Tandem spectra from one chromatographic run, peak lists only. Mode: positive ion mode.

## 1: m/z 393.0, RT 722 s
{113.3, 6%};{148.9, 100%};{149.9, 49%};{150.9, 16%};{166.7, 29%};{167.7, 29%};{258.4, 4%};{260.0, 18%};{260.9, 45%};{261.6, 35%};{262.7, 8%};{278.7, 40%};{279.7, 90%};{280.7, 18%};{377.4, 3%};{392.9, 13%}

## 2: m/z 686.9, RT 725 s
{286.7, 4%};{298.5, 4%};{354.7, 6%};{355.9, 4%};{356.9, 5%};{358.5, 13%};{359.4, 9%};{360.5, 14%};{361.6, 5%};{428.2, 3%};{428.8, 40%};{429.9, 42%};{430.8, 100%};{431.8, 10%};{444.7, 3%};{446.6, 5%};{668.7, 5%};{685.2, 5%}

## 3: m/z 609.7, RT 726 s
{238.4, 6%};{268.9, 3%};{284.6, 18%};{298.5, 9%};{354.7, 100%};{370.6, 10%};{372.5, 10%};{386.3, 10%};{414.8, 3%};{576.7, 6%};{609.7, 6%}

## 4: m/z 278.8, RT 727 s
{110.6, 3%};{148.7, 36%};{166.5, 60%};{191.6, 3%};{204.4, 100%};{209.9, 5%};{222.7, 4%};{232.7, 11%};{236.0, 4%};{237.6, 6%};{243.7, 10%};{250.8, 11%};{260.7, 21%};{279.0, 62%}

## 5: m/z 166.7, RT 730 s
{80.9, 3%};{104.8, 2%};{108.6, 4%};{119.7, 3%};{120.7, 8%};{122.8, 3%};{123.5, 2%};{124.7, 15%};{130.6, 3%};{134.6, 2%};{138.0, 3%};{138.7, 12%};{148.7, 53%};{149.7, 4%};{152.5, 2%};{164.9, 3%};{166.8, 100%}

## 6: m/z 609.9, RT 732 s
{238.7, 5%};{284.6, 19%};{298.4, 14%};{354.1, 4%};{354.8, 100%};{370.7, 8%};{372.4, 6%};{386.3, 9%};{576.6, 5%};{592.5, 3%};{609.8, 7%}

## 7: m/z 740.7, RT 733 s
{286.0, 17%};{495.8, 39%};{582.0, 88%};{608.4, 22%};{611.2, 48%};{613.3, 28%};{687.2, 11%};{696.7, 8%};{723.8, 19%};{725.7, 17%};{740.7, 100%}

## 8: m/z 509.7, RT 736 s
{168.7, 25%};{181.5, 23%};{211.6, 27%};{237.0, 27%};{243.5, 20%};{370.2, 38%};{377.9, 45%};{395.2, 44%};{396.1, 26%};{436.5, 32%};{446.7, 40%};{450.4, 54%};{453.1, 100%};{459.3, 26%};{476.5, 21%};{485.6, 74%};{492.9, 46%};{509.7, 71%}

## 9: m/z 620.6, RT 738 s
{431.8, 62%};{475.9, 10%};{476.7, 5%};{478.7, 25%};{479.9, 13%};{493.8, 100%};{494.7, 13%};{514.8, 28%};{520.0, 32%};{530.1, 7%};{531.2, 12%};{551.5, 17%};{557.8, 13%};{584.2, 72%};{588.0, 23%}

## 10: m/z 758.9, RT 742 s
{266.8, 9%};{282.8, 5%};{284.4, 4%};{297.7, 6%};{298.5, 100%};{299.5, 23%};{312.6, 6%};{354.8, 10%};{358.5, 26%};{359.3, 7%};{414.7, 4%};{415.7, 6%};{428.7, 47%};{429.8, 13%};{501.8, 6%};{502.8, 92%};{503.7, 17%};{740.5, 4%}

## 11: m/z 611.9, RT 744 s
{238.4, 10%};{284.6, 16%};{285.6, 8%};{286.5, 10%};{298.6, 15%};{300.7, 7%};{354.8, 78%};{355.7, 100%};{356.8, 86%};{357.9, 5%};{370.5, 6%};{371.6, 12%};{372.5, 8%};{386.6, 15%};{490.9, 6%};{578.7, 10%};{593.5, 13%};{611.9, 19%}

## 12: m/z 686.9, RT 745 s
{286.7, 6%};{354.8, 10%};{355.9, 6%};{356.7, 7%};{357.9, 4%};{358.5, 6%};{359.5, 6%};{360.5, 8%};{428.8, 43%};{429.8, 43%};{430.8, 100%};{431.8, 11%};{668.6, 5%}

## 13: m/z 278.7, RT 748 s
{148.8, 49%};{166.5, 100%};{180.8, 5%};{192.3, 4%};{200.4, 4%};{202.7, 5%};{203.6, 9%};{204.5, 99%};{220.8, 6%};{233.1, 9%};{236.8, 16%};{242.6, 11%};{246.4, 3%};{251.0, 6%};{259.3, 8%};{260.6, 25%};{263.1, 3%};{278.9, 41%}

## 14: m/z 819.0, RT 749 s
{249.9, 41%};{563.8, 31%};{574.0, 99%};{694.2, 72%};{699.2, 66%};{706.3, 11%};{726.7, 100%};{734.2, 43%};{742.5, 16%};{772.8, 24%};{799.5, 58%};{819.1, 30%}

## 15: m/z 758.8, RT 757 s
{266.8, 5%};{280.9, 5%};{282.4, 9%};{284.7, 4%};{297.6, 10%};{298.5, 100%};{299.5, 15%};{312.3, 7%};{354.8, 9%};{357.8, 7%};{358.5, 13%};{414.8, 4%};{428.7, 49%};{429.8, 10%};{502.8, 72%};{503.7, 30%};{740.5, 8%};{757.0, 4%}

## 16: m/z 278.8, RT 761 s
{123.0, 5%};{138.8, 4%};{148.9, 32%};{156.7, 5%};{166.7, 52%};{179.8, 7%};{182.0, 5%};{204.4, 100%};{217.6, 3%};{220.8, 6%};{222.5, 4%};{230.6, 8%};{232.0, 4%};{233.6, 8%};{250.9, 8%};{259.6, 14%};{260.5, 25%};{278.8, 70%}

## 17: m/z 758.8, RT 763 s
{266.6, 9%};{280.8, 9%};{282.0, 5%};{283.7, 4%};{296.9, 7%};{298.4, 100%};{299.6, 13%};{354.9, 5%};{358.5, 22%};{359.5, 5%};{414.8, 7%};{415.7, 6%};{428.8, 48%};{429.7, 6%};{501.9, 5%};{502.7, 79%};{503.8, 17%};{740.5, 5%}

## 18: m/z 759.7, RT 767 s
{266.7, 11%};{280.8, 10%};{282.1, 14%};{284.7, 7%};{298.5, 100%};{299.4, 39%};{300.5, 15%};{355.8, 7%};{358.3, 13%};{359.4, 14%};{414.5, 6%};{428.7, 41%};{429.8, 42%};{430.6, 7%};{502.7, 77%};{503.7, 91%};{504.7, 10%};{741.5, 9%}

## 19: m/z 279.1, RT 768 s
{148.8, 15%};{166.6, 53%};{194.9, 4%};{202.2, 3%};{204.5, 100%};{260.8, 12%};{261.6, 12%};{278.8, 48%}

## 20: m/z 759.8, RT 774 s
{267.9, 5%};{280.8, 6%};{282.7, 4%};{297.8, 12%};{298.5, 100%};{299.5, 46%};{300.4, 10%};{355.8, 6%};{358.3, 18%};{359.5, 11%};{415.8, 5%};{428.7, 33%};{429.8, 38%};{430.7, 7%};{502.7, 48%};{503.7, 97%};{504.8, 11%};{741.6, 11%}

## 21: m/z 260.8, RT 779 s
{135.7, 4%};{147.1, 3%};{182.6, 2%};{184.7, 2%};{196.7, 6%};{198.0, 1%};{224.6, 5%};{232.8, 8%};{241.8, 4%};{242.7, 44%};{245.5, 2%};{246.5, 5%};{260.9, 100%}

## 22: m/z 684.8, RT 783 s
{354.8, 8%};{358.5, 20%};{359.5, 8%};{428.8, 100%};{429.7, 26%};{444.9, 4%};{446.0, 4%};{666.6, 4%}

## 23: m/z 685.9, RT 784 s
{298.7, 4%};{354.8, 14%};{355.9, 12%};{356.9, 3%};{358.5, 21%};{359.5, 18%};{360.5, 12%};{371.9, 3%};{372.9, 5%};{428.8, 78%};{429.8, 100%};{430.8, 53%};{444.9, 3%};{445.7, 5%};{446.9, 5%};{462.7, 3%};{667.3, 7%}

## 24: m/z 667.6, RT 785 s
{581.1, 45%};{586.0, 25%};{599.2, 26%};{639.7, 73%};{645.5, 100%};{648.9, 5%};{668.0, 41%}

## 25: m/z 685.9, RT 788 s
{354.8, 9%};{355.7, 10%};{358.4, 20%};{359.5, 19%};{360.5, 10%};{428.7, 70%};{429.8, 100%};{430.7, 42%};{444.8, 3%};{445.9, 4%};{461.5, 5%};{667.5, 5%};{684.1, 4%}

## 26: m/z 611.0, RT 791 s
{238.5, 3%};{284.6, 11%};{285.6, 6%};{298.6, 6%};{299.5, 9%};{354.0, 3%};{354.7, 86%};{355.8, 100%};{370.2, 7%};{371.6, 7%};{372.4, 4%};{373.6, 3%};{386.1, 7%};{387.4, 7%};{577.2, 9%};{593.5, 8%};{610.8, 36%}

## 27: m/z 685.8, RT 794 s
{298.6, 3%};{342.6, 3%};{354.8, 8%};{355.7, 8%};{358.5, 18%};{359.5, 11%};{360.5, 8%};{428.8, 75%};{429.8, 100%};{430.7, 34%};{445.8, 3%};{667.5, 5%}

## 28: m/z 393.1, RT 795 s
{112.4, 3%};{113.7, 5%};{148.9, 100%};{149.9, 81%};{151.0, 14%};{166.6, 52%};{167.7, 22%};{168.7, 6%};{180.7, 8%};{259.0, 6%};{260.4, 30%};{261.4, 33%};{262.4, 9%};{278.7, 37%};{279.7, 90%};{280.7, 58%};{363.0, 6%};{392.8, 13%}

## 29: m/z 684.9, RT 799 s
{354.8, 15%};{358.5, 20%};{359.5, 9%};{428.8, 100%};{429.7, 29%};{444.7, 4%}

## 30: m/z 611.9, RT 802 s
{236.6, 11%};{239.1, 18%};{284.6, 8%};{285.7, 9%};{286.6, 10%};{298.5, 25%};{299.5, 19%};{354.7, 66%};{355.8, 100%};{356.8, 87%};{370.6, 8%};{371.7, 13%};{372.7, 19%};{578.3, 13%};{583.6, 10%};{593.5, 13%};{594.4, 10%};{611.7, 9%}

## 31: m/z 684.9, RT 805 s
{354.9, 13%};{358.4, 17%};{359.4, 11%};{428.8, 100%};{429.8, 33%};{444.7, 4%};{683.2, 7%}

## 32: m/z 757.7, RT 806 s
{266.5, 5%};{280.9, 7%};{282.3, 9%};{284.7, 3%};{298.5, 100%};{344.5, 6%};{354.7, 6%};{357.2, 4%};{358.4, 15%};{414.8, 10%};{428.7, 27%};{460.3, 5%};{502.7, 50%}

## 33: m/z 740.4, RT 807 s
{441.8, 26%};{512.0, 40%};{517.7, 39%};{551.2, 71%};{578.0, 68%};{582.0, 15%};{588.4, 100%};{598.2, 27%};{665.9, 40%};{722.9, 46%};{725.1, 92%};{732.1, 60%};{738.5, 13%}

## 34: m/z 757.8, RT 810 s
{266.8, 10%};{280.9, 7%};{282.5, 10%};{298.5, 100%};{312.3, 4%};{344.4, 3%};{354.8, 4%};{358.4, 31%};{414.6, 7%};{428.7, 35%};{502.7, 51%}

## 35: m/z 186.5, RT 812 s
{108.4, 4%};{150.6, 6%};{154.7, 6%};{167.8, 12%};{168.7, 100%};{169.7, 11%};{172.7, 4%};{186.9, 21%}

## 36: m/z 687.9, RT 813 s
{239.0, 4%};{356.7, 11%};{357.8, 20%};{358.8, 14%};{360.0, 19%};{360.8, 19%};{361.7, 12%};{428.8, 22%};{429.8, 72%};{430.7, 73%};{431.8, 100%};{432.8, 41%};{448.0, 16%};{461.5, 5%};{462.2, 7%};{462.8, 5%};{653.7, 7%};{669.5, 5%}

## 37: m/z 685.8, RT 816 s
{284.7, 4%};{354.8, 9%};{355.9, 6%};{356.9, 3%};{358.5, 22%};{359.4, 16%};{360.5, 9%};{372.7, 4%};{428.8, 67%};{429.8, 100%};{430.8, 38%};{461.5, 3%};{667.3, 9%};{684.2, 7%}

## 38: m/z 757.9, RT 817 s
{266.8, 10%};{280.9, 6%};{282.5, 8%};{297.8, 8%};{298.5, 100%};{312.5, 5%};{342.4, 3%};{354.8, 7%};{358.4, 16%};{414.8, 7%};{428.8, 27%};{502.7, 48%};{757.5, 5%}

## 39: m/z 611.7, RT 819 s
{284.6, 10%};{299.6, 7%};{354.8, 74%};{355.8, 100%};{356.7, 28%};{370.8, 5%};{371.6, 12%};{373.2, 10%};{385.8, 8%};{386.5, 6%};{387.6, 7%};{388.2, 5%};{568.1, 3%};{577.1, 4%};{577.9, 7%};{593.7, 18%};{610.0, 5%};{611.9, 6%}

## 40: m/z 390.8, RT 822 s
{112.6, 3%};{148.9, 100%};{166.6, 52%};{260.4, 18%};{278.6, 83%}

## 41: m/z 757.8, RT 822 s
{238.4, 3%};{266.8, 6%};{280.9, 9%};{282.5, 6%};{284.7, 5%};{298.4, 100%};{312.6, 5%};{342.2, 4%};{344.3, 3%};{354.7, 5%};{358.4, 27%};{414.8, 10%};{428.7, 29%};{502.7, 51%}

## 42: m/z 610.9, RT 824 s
{238.3, 6%};{284.7, 6%};{298.6, 6%};{299.5, 4%};{354.2, 3%};{354.8, 100%};{355.8, 32%};{370.7, 8%};{372.2, 7%};{386.6, 7%};{387.3, 6%};{576.8, 3%};{592.5, 12%};{593.8, 4%};{608.9, 5%};{610.6, 8%}

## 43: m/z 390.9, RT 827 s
{112.5, 3%};{148.9, 100%};{166.7, 63%};{260.3, 33%};{278.6, 91%}

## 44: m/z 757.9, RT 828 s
{238.4, 4%};{266.8, 9%};{282.5, 15%};{284.4, 4%};{297.8, 9%};{298.5, 100%};{312.5, 5%};{344.6, 3%};{354.7, 5%};{358.4, 23%};{372.9, 3%};{414.8, 12%};{428.7, 34%};{502.7, 52%}

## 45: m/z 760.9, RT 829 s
{268.9, 8%};{282.3, 10%};{297.8, 8%};{298.5, 91%};{299.5, 45%};{300.5, 62%};{356.7, 8%};{358.3, 17%};{359.4, 11%};{360.5, 18%};{428.7, 25%};{429.8, 17%};{430.7, 32%};{502.7, 35%};{503.8, 32%};{504.7, 100%};{505.8, 17%};{742.5, 21%}

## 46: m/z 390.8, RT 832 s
{112.6, 5%};{148.9, 100%};{166.7, 47%};{259.9, 6%};{260.5, 17%};{278.7, 78%}

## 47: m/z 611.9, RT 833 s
{238.4, 19%};{284.6, 13%};{286.6, 14%};{298.4, 21%};{299.5, 10%};{300.6, 16%};{354.8, 81%};{355.8, 86%};{356.8, 100%};{371.8, 7%};{372.7, 8%};{373.5, 14%};{386.4, 16%};{388.3, 12%};{577.6, 8%};{593.6, 10%};{610.1, 12%};{611.8, 15%}

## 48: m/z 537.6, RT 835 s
{283.2, 8%};{298.3, 24%};{299.6, 21%};{300.8, 14%};{365.7, 15%};{376.5, 13%};{396.7, 11%};{407.6, 15%};{423.5, 8%};{424.5, 28%};{449.9, 11%};{453.8, 9%};{461.4, 7%};{502.7, 10%};{503.6, 12%};{504.8, 33%};{519.6, 100%};{520.6, 32%}

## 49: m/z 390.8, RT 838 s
{112.5, 5%};{148.9, 100%};{166.6, 58%};{259.6, 5%};{260.4, 24%};{277.8, 5%};{278.7, 79%}

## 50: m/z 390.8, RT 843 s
{112.5, 5%};{148.9, 100%};{166.6, 45%};{259.8, 5%};{260.5, 18%};{277.9, 4%};{278.7, 71%}

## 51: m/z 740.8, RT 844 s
{577.8, 32%};{581.9, 94%};{583.1, 72%};{599.4, 47%};{661.0, 21%};{722.0, 100%};{723.1, 38%};{725.9, 55%}

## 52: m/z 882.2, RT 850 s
{427.1, 24%};{436.9, 78%};{490.7, 34%};{505.6, 17%};{507.5, 15%};{595.4, 24%};{686.3, 70%};{737.5, 23%};{769.9, 6%};{801.8, 36%};{814.6, 56%};{817.7, 83%};{824.5, 18%};{836.1, 100%};{876.7, 26%}

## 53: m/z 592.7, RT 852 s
{404.5, 15%};{421.6, 90%};{431.1, 39%};{465.3, 47%};{476.5, 21%};{477.9, 31%};{479.3, 15%};{480.9, 100%};{490.9, 17%};{510.2, 84%};{516.4, 19%};{533.1, 33%};{546.4, 42%};{556.6, 62%};{563.8, 19%};{593.1, 55%}

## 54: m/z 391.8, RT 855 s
{112.6, 5%};{148.8, 65%};{166.6, 32%};{259.4, 5%};{260.4, 37%};{278.6, 100%}

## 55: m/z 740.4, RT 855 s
{342.7, 30%};{515.7, 100%};{523.9, 19%};{576.9, 9%};{581.8, 12%};{582.8, 89%};{711.6, 36%};{722.9, 7%};{724.6, 24%};{726.0, 59%}

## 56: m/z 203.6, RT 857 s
{168.6, 19%};{184.8, 5%};{185.7, 12%};{186.6, 100%};{203.8, 7%}

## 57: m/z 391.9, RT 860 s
{112.5, 5%};{148.9, 88%};{166.0, 4%};{166.7, 36%};{260.4, 62%};{278.0, 14%};{278.7, 100%};{279.7, 3%}

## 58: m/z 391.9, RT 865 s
{112.5, 6%};{148.9, 66%};{166.7, 29%};{260.3, 53%};{278.6, 100%};{279.7, 5%}

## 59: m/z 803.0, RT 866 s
{261.8, 46%};{374.9, 68%};{414.1, 100%};{465.9, 61%};{476.0, 20%};{522.6, 90%};{661.3, 26%};{689.6, 14%};{728.8, 87%};{772.7, 6%};{803.2, 94%}

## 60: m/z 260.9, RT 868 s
{119.8, 2%};{135.9, 1%};{168.8, 1%};{182.7, 4%};{185.9, 1%};{188.4, 1%};{196.7, 2%};{199.8, 1%};{214.9, 1%};{224.4, 3%};{228.0, 2%};{232.8, 5%};{241.9, 3%};{242.7, 19%};{243.7, 2%};{246.6, 1%};{260.9, 100%}

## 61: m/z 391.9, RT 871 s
{112.4, 6%};{148.8, 73%};{150.0, 3%};{166.7, 32%};{259.7, 12%};{260.5, 44%};{277.7, 3%};{278.6, 100%}

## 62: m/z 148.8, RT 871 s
{72.8, 1%};{86.8, 1%};{100.7, 2%};{106.8, 2%};{119.9, 2%};{121.7, 2%};{130.0, 2%};{130.7, 8%};{131.7, 4%};{132.7, 2%};{148.8, 100%}

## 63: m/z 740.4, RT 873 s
{396.7, 29%};{407.9, 32%};{452.7, 14%};{511.9, 100%};{516.0, 13%};{518.9, 11%};{528.7, 13%};{536.9, 43%};{582.2, 84%};{622.2, 14%};{639.7, 15%};{701.7, 11%};{706.3, 30%}

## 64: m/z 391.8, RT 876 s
{112.5, 5%};{148.9, 78%};{166.7, 31%};{259.3, 6%};{260.4, 55%};{278.6, 100%}

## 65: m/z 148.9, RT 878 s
{72.6, 1%};{85.8, 2%};{100.7, 2%};{104.5, 2%};{115.9, 1%};{121.7, 3%};{129.9, 4%};{130.6, 5%};{131.7, 3%};{148.9, 100%}

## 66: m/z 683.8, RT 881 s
{354.7, 14%};{358.4, 44%};{428.7, 100%};{458.6, 4%};{460.5, 3%};{488.5, 3%}

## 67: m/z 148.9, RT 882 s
{58.6, 2%};{72.7, 3%};{85.8, 5%};{100.5, 2%};{104.8, 1%};{116.4, 1%};{120.8, 8%};{129.6, 3%};{130.7, 8%};{131.5, 1%};{132.6, 2%};{134.6, 4%};{148.8, 100%}

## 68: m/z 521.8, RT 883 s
{221.7, 4%};{297.7, 4%};{300.3, 9%};{333.6, 4%};{340.0, 4%};{350.9, 6%};{365.4, 5%};{395.5, 47%};{408.9, 9%};{409.6, 100%};{440.0, 3%};{522.0, 5%}

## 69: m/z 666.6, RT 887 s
{285.7, 10%};{325.9, 50%};{336.9, 24%};{482.5, 32%};{530.1, 28%};{533.7, 100%};{623.3, 22%};{648.2, 47%};{665.0, 16%}

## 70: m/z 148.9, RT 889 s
{71.9, 1%};{72.7, 4%};{86.1, 3%};{91.8, 1%};{103.8, 1%};{104.8, 1%};{116.5, 2%};{120.6, 5%};{121.7, 4%};{130.0, 4%};{134.2, 2%};{147.0, 1%};{148.8, 100%}

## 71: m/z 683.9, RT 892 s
{284.6, 5%};{298.5, 4%};{354.8, 11%};{357.5, 3%};{358.4, 39%};{428.1, 4%};{428.8, 100%};{460.3, 4%};{683.8, 5%}

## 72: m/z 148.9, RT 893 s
{85.8, 2%};{100.6, 1%};{104.3, 4%};{107.8, 2%};{120.9, 2%};{128.3, 2%};{130.5, 4%};{131.5, 1%};{132.7, 1%};{134.6, 1%};{147.2, 1%};{148.8, 100%}

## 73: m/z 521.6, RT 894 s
{298.4, 4%};{300.4, 5%};{311.2, 6%};{330.6, 3%};{333.5, 6%};{350.3, 5%};{351.2, 17%};{365.7, 15%};{388.3, 5%};{393.7, 4%};{395.5, 43%};{408.9, 16%};{409.7, 100%};{437.0, 3%};{438.0, 3%};{456.7, 8%};{489.3, 6%};{504.7, 14%}

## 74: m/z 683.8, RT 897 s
{284.6, 5%};{354.8, 12%};{358.4, 38%};{428.7, 100%};{683.8, 5%}

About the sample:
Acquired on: LCQ Advantage
This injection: treatment: taurolithocholic acid (TLCA); run type: medium control
Title: Biofilm inhibitor taurolithocholic acid alters colony morphology, specialized metabolism, and virulence of Pseudomonas aeruginosa
